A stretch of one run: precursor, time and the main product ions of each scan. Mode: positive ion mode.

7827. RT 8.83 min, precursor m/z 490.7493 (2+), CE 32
strong (>30%): 201.1235 752.3824
medium (5-30%): 72.0810 86.0965 110.0713 141.1031 156.1029 185.1651 202.1270 229.1189 298.1014 328.1881 444.2866 449.2734 524.2736 540.2279 623.3394 653.3132 753.3785
weak (<5%): 88.0396 137.0464 183.1145 427.1458 446.3054 472.2747 477.2701 495.2837 654.3148

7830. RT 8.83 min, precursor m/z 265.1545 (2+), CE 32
strong (>30%): 107.0492 133.0652 202.9839 220.9972 249.1186 256.1511
medium (5-30%): 69.0702 80.9483 84.9598 102.9482 121.0656 171.0803 219.8949 227.4505 227.9524 232.9960 237.9070 247.1318 251.0071 380.4924

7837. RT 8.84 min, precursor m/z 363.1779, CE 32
strong (>30%): 363.1758
weak (<5%): 60.7050 71.1743 86.0975 265.4381

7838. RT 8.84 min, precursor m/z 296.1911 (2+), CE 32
strong (>30%): 299.0613
medium (5-30%): 130.0491 177.8645 195.8754 201.8656 213.8867 219.8715 225.8859 250.1871 251.8656 253.8801 263.8993 265.0168 269.8780 273.1884 281.0548 281.9138 283.0294 296.1867 569.2988
weak (<5%): 78.2748 84.0456 175.8372 236.8772 273.6925

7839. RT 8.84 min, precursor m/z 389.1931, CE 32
strong (>30%): 389.1933
weak (<5%): 371.1816

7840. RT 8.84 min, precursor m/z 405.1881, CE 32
strong (>30%): 405.1878
weak (<5%): 260.1024 261.1008 307.0856 313.1100 329.1075 331.1197 347.1157 369.1339 387.1488

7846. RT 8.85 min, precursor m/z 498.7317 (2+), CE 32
strong (>30%): 323.1262 498.7281
medium (5-30%): 72.0818 72.5256 81.0702 84.0445 84.0806 86.0966 99.0807 110.0711 129.0720 132.1017 146.7929 201.1238 233.1193 289.6661 290.1617 364.2168 376.6996 382.2095 434.2097 434.6985 441.2216 454.3075 480.2667 490.2166 720.3828

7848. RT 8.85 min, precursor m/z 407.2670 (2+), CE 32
strong (>30%): 81.0699 99.0804 299.1991 363.2256 389.1605 461.3036
medium (5-30%): 57.1944 84.0812 93.0705 95.0858 97.0781 119.0875 145.1039 198.7712 231.0652 231.8299 234.1482 300.2001 317.2176 318.2077 327.1304 345.1378 348.2432 357.2518 363.1342 371.1519 380.2552 380.7652 398.2633 424.2707 462.3116 479.3112 661.4395

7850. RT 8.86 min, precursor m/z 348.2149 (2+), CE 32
strong (>30%): 74.0600 185.0960 312.1687 313.1789 330.1757 331.1874 465.3289 466.3251 594.3714
medium (5-30%): 56.0500 75.6313 81.0701 84.0441 85.0647 89.0143 99.0828 107.0504 109.0650 129.0699 186.1047 203.1052 217.1268 230.0953 233.1197 237.1250 247.1343 270.6487 277.1552 295.1677 333.8548 339.2061 420.3083

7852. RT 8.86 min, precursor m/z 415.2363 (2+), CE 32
strong (>30%): 81.0698 84.0437 84.0803 86.0963 99.0806 130.0500 147.0765 201.1231 229.1198 302.8186 328.1858 379.2405 461.3053
medium (5-30%): 72.0808 102.0546 241.0762 297.1831 315.1980 356.2397 370.2392 388.2487

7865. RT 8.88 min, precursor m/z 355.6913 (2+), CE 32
strong (>30%): 110.0715 136.0764 167.0932 178.0607 195.0888 261.0231 299.1987 337.6802 346.6888 426.2767 511.2874
medium (5-30%): 95.2445 122.0707 160.7821 165.0540 182.0812 317.2101 319.1392 324.1772 376.1583 626.0093 635.3310

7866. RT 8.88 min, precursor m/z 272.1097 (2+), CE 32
strong (>30%): 153.0407 202.9118 203.8838 257.9065 258.9032
medium (5-30%): 55.0545 84.9596 143.2013 201.9176 209.9616 216.8920 218.8689 220.8850 230.9073 240.8917 259.8758 263.1041 272.1067 295.5441 319.1217 355.1601

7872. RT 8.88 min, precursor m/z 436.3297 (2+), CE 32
strong (>30%): 81.0698 84.0809 112.1123 129.1393 260.2189 299.1995 427.3155 427.8210 519.4263
medium (5-30%): 97.6893 98.0962 99.0801 181.5707 219.1372 297.1838 301.2144 317.2111 334.3780 355.1892 405.1582 418.2531 426.8137 520.4351 535.4168 586.2724

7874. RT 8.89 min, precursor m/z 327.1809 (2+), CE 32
strong (>30%): 98.9839 110.0712 136.0755 156.0766 299.2024 313.2044 319.1409
medium (5-30%): 59.2283 63.2189 123.0409 312.9087 354.4821 371.4261 465.3677 472.2777 591.4702

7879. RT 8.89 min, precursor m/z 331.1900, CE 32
strong (>30%): 295.1690 313.1798 331.1884
medium (5-30%): 69.0699 81.0693 85.0646 97.0638 109.0640 129.0690 131.0490 133.0640 143.0870 145.0636 155.0851 157.1010 159.0432 159.0797 169.0991 171.0789 173.0956 181.0998 183.0792 183.1160 185.0969 187.1105 197.0959 199.1119 201.1266 203.1073 207.0784 211.1109 215.1057 217.1226 229.1220 237.1257 277.1595

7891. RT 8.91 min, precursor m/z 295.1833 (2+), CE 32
strong (>30%): 236.8778 249.1776 250.8941 259.1437 272.1797 295.1795
medium (5-30%): 84.9590 110.0710 174.9004 177.8643 185.0583 190.8733 195.8756 201.8636 208.8820 213.8881 218.8665 225.8859 226.8933 230.8924 248.9021 249.6797 251.8661 254.8887 262.8922 263.1765 263.9049 268.9040 272.6829 277.1517 280.9160 281.9144
weak (<5%): 66.6985 79.8460 85.1924 262.9836

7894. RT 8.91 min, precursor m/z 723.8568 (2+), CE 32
strong (>30%): 110.0713 381.1677 437.7150
medium (5-30%): 101.0702 120.0802 130.0499 136.0761 147.0757 185.1643 196.0957 201.1234 210.0929 233.1666 267.1171 269.1584 381.6712 423.7188 438.2148 487.2429 487.7473 543.7924 718.3527 723.8556 761.3308 838.3823 846.8643 847.3647 874.4273 877.4631 903.4302 903.9104 904.3864 959.9641 960.4564 973.4783 1009.4828

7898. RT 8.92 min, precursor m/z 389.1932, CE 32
strong (>30%): 389.1935
weak (<5%): 371.1834

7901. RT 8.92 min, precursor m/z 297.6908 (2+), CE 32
strong (>30%): 279.1739 281.0515 283.0302 300.0621
medium (5-30%): 73.0467 81.0703 91.0564 129.0696 130.0498 131.0847 145.1016 155.0858 169.1026 173.0943 183.1167 185.0972 195.1173 199.1124 201.1285 213.1251 221.1339 239.1425 251.1798 252.9257 253.8660 259.1452 261.1612 265.0213 265.1307 266.9979 268.9597 280.1780 282.0515 283.1337 284.0316 285.0431

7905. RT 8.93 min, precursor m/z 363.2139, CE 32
strong (>30%): 363.2163
weak (<5%): 84.0450 106.0975 205.8577 345.1107 361.1118

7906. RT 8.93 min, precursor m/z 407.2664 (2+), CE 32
strong (>30%): 81.0699 99.0807 297.1831 345.1354 365.2446 389.1619 463.3156
medium (5-30%): 67.0541 79.0547 84.0807 93.0700 95.0864 213.1281 231.1360 236.1627 279.1708 298.1947 299.2011 306.2110 315.1978 320.2220 337.1383 363.1324 366.2450 371.1516 371.2497 380.2475 389.2575 398.2661 418.2917 445.3080 461.2985 464.3219 479.3073 481.3271

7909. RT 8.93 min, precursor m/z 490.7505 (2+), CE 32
strong (>30%): 72.0808 86.0962 110.0716 136.0749 156.0778 165.0539 182.0811 444.2893
medium (5-30%): 84.0440 95.0598 103.2670 119.0808 123.0435 137.0464 201.1247 245.0783 281.1528 291.2897 327.1216 345.1411 358.1655 398.7033 446.3075 447.3275 472.2728 587.2785

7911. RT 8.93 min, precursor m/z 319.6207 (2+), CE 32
strong (>30%): 86.0964 273.1777 296.1808 296.6835 319.6208
medium (5-30%): 84.0449 102.0554 103.0548 107.0492 110.0712 129.0664 130.0504 131.0491 140.0031 202.8731 203.8773 218.8672 220.8839 255.5932 264.1051 264.1698 273.6810 274.1802 283.0226 283.1338 287.1761 297.1843 301.1407 302.7835 304.9436 322.9522 323.9494 366.0593 525.1514
weak (<5%): 234.9021 434.3880

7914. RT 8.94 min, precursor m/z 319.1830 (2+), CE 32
strong (>30%): 86.0967 220.8833 273.1758 296.1807 296.6814
medium (5-30%): 57.6183 84.0444 86.4037 103.0545 110.0710 113.9460 129.0673 131.0490 177.5261 178.3993 201.8631 202.8729 218.8683 219.8728 221.8852 230.8701 255.5949 264.1039 264.1707 273.6792 283.1337 287.1753 299.0925 301.1478 301.2132 304.9435 310.1871 322.9547 525.1597

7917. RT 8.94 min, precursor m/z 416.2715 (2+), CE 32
strong (>30%): 81.0699 84.0800 99.0804 132.5073 134.7202 147.0786 155.5253 228.0345 330.4788 351.9447 380.7657 463.3215 599.8979 652.8318

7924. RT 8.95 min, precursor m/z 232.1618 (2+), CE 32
strong (>30%): 223.1568
medium (5-30%): 84.0808 166.1044 214.1525 223.6585 232.1622 428.2795
weak (<5%): 71.0857 144.1100 157.0983 166.6060 181.1277 183.9122 214.6528

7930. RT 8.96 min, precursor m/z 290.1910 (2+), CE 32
strong (>30%): 87.0556 218.8697 220.1529 228.6641 242.6624 419.3259 465.3349
medium (5-30%): 69.8750 70.0301 99.0079 112.7771 159.6353 201.1131 201.1616 202.8763 208.8835 214.6688 218.2684 219.2390 220.8844 227.1604 229.1693 237.6684 243.1584 251.6666 420.3132

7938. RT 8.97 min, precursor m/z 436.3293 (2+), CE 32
strong (>30%): 81.0702 84.0811 112.1129 299.2015 418.2624 427.3213 427.8208
medium (5-30%): 69.0703 70.0657 72.0817 81.2267 98.0966 99.0807 111.0811 129.1400 246.1371 260.2179 286.2747 300.2171 301.2103 405.1614 426.8193

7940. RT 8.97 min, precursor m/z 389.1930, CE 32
strong (>30%): 389.1932
weak (<5%): 371.1815

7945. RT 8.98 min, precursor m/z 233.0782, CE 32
strong (>30%): 233.0781
medium (5-30%): 173.0486 201.0470
weak (<5%): 56.9648 84.0809 84.9602 84.9695 85.0841 99.0800 100.9908 144.0743 145.1025 155.0380 156.9911 171.0067 175.0008 183.0336 187.0013 187.1114 189.0161 191.0591 205.0116 219.0226 224.1593

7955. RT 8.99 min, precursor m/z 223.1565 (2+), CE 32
strong (>30%): 191.1042 225.0429
medium (5-30%): 207.0323 227.0219
weak (<5%): 209.0115

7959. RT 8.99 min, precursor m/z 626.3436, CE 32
strong (>30%): 626.3455
medium (5-30%): 84.0450 86.0966 107.0497 110.0716 121.0645 218.1555 452.2798 498.2771
weak (<5%): 72.0811 84.0812 389.2779 452.1421

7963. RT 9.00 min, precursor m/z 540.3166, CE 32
strong (>30%): 540.3118
medium (5-30%): 110.0702 201.1234 350.2304 436.3089 450.3168 478.3218 496.3079
weak (<5%): 72.0803 86.0973 270.7036 304.2263 361.6974

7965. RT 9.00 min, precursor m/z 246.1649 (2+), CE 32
strong (>30%): 237.1599
medium (5-30%): 70.0651 71.0856 112.0871 114.1027 171.1027 175.1185 180.1075 183.9121 195.1319 199.9433 213.9594 217.9535 228.1544 237.6611 246.1651
weak (<5%): 99.0804 132.0788 133.0863 138.0792 149.1074 158.1162 180.6083 188.1441 201.9229 228.6557 231.9709

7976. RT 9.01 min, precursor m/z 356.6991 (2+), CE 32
strong (>30%): 63.7109 86.0967 91.0541 98.9770 110.0709 136.0757 159.1160 195.0908 299.1957 339.1810 358.4109 374.1829

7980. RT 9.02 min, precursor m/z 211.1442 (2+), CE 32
strong (>30%): 105.0338 149.0600 155.0855 169.1012 183.1174
medium (5-30%): 70.0654 129.0701 131.0860 132.9804 133.1038 141.0701 143.0872 145.9669 159.9822 167.0848 177.9944 178.9855 179.1051 183.1501 193.0983 196.9208 197.0659
weak (<5%): 52.7841 52.7889 86.0969 105.0703 119.4593 132.9588 134.9944 155.1526 178.0788 183.0829 193.5237 195.0733 214.9326 421.9321

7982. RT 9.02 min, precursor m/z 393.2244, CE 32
strong (>30%): 393.2245
medium (5-30%): 375.2142

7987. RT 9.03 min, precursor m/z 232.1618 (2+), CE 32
strong (>30%): 183.9125 223.1571
medium (5-30%): 62.4893 67.0448 67.3463 72.0809 84.0808 84.9602 85.0286 93.0701 100.1113 143.0706 144.0875 144.1114 145.0992 151.1123 157.1014 158.1046 166.1040 170.1049 172.1206 173.0491 174.1269 186.0952 186.1331 196.1192 201.0458 201.9236 214.1287 215.1476 217.9545 219.0263 223.6591 428.2748

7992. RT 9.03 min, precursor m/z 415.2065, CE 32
strong (>30%): 415.2068
weak (<5%): 353.1721 371.1914 397.1983

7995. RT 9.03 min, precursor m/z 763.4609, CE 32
strong (>30%): 393.2241
medium (5-30%): 375.2083
weak (<5%): 331.1748 357.1921

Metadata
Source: Homo sapiens
MS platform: Thermo Q Exactive HF-X Orbitrap
Preparation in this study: Seminal plasma (50 µL) extracted with methanol containing tryptophan-d5, dried, reconstituted in water-methanol; reversed-phase UPLC HSS T3 C18, Q Exactive HF-X Orbitrap.
Study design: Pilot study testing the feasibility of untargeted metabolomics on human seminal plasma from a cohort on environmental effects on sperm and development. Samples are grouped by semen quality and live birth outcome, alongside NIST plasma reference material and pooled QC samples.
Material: seminal plasma
Clinical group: normal semen quality
Birth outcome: Not-live birth
This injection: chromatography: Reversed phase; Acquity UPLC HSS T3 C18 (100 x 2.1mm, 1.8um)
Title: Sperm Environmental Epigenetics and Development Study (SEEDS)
